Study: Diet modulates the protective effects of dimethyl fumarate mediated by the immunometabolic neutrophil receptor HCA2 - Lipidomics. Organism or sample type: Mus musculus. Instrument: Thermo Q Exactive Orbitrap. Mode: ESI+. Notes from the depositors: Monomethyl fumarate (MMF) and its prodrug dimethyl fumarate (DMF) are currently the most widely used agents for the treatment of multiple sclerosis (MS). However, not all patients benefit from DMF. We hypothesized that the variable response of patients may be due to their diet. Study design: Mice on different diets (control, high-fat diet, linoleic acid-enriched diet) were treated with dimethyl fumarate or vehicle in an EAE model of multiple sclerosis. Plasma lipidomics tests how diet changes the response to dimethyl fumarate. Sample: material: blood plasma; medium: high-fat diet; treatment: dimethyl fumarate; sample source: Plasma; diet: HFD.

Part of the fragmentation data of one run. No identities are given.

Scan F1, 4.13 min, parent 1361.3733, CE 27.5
95.6576:12
104.1072:100
218.7000:11
487.2811:55
546.3580:52

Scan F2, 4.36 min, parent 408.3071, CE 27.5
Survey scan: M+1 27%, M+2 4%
52.9370:18
81.0187:100
91.9521:42
94.0268:28
107.1064:21
150.0892:23
250.1780:61

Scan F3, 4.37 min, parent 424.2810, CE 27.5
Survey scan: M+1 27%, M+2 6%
53.1361:58
63.3172:42
70.0777:49
81.1517:50
91.9500:100
106.1508:47
168.6683:57
170.2399:54
338.4082:50

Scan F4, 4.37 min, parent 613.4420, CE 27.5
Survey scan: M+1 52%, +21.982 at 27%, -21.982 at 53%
91.9478:17
91.9531:47
137.8427:15
171.8060:17
288.3162:17
364.7160:15
368.2892:18
388.1470:16
422.3909:16
613.4462:100

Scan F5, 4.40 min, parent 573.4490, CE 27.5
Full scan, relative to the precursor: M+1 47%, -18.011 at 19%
78.0313:39
91.9519:100
120.9576:49
139.1123:88
153.9494:41
239.1684:50
326.7447:49
387.3242:63
459.3450:77
573.4534:60

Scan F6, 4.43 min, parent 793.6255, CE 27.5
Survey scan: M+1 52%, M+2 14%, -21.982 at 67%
81.0187:100
89.0602:36
91.9540:30
94.0268:29
133.0864:17
150.0894:16
221.1749:55
250.1782:88
266.1740:22
309.2782:15

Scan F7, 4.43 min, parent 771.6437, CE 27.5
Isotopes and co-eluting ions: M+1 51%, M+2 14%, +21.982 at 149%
86.0076:58
89.0600:100
91.9531:82
172.8831:61
359.4431:60
418.1269:67

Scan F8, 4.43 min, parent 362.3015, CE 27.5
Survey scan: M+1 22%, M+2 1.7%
91.9525:3
99.0916:1
129.8529:1
155.1689:1
166.1301:1
181.9837:1
184.2194:1
272.8335:1
362.3040:100

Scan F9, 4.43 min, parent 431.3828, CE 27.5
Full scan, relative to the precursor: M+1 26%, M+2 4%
74.1081:66
91.9531:100
223.1703:74

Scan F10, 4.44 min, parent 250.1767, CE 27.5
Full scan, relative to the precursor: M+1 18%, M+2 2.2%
91.9490:1
91.9542:1
250.1785:100

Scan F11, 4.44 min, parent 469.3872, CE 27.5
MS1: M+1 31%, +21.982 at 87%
61.9187:78
71.9772:68
91.9527:100
108.0057:79
120.8980:70
157.9462:77
315.8477:78

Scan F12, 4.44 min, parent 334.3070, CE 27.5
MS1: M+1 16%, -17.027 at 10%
80.0391:60
91.9526:100
216.1106:72
250.0806:88
302.0871:70
311.3879:95
317.2854:95
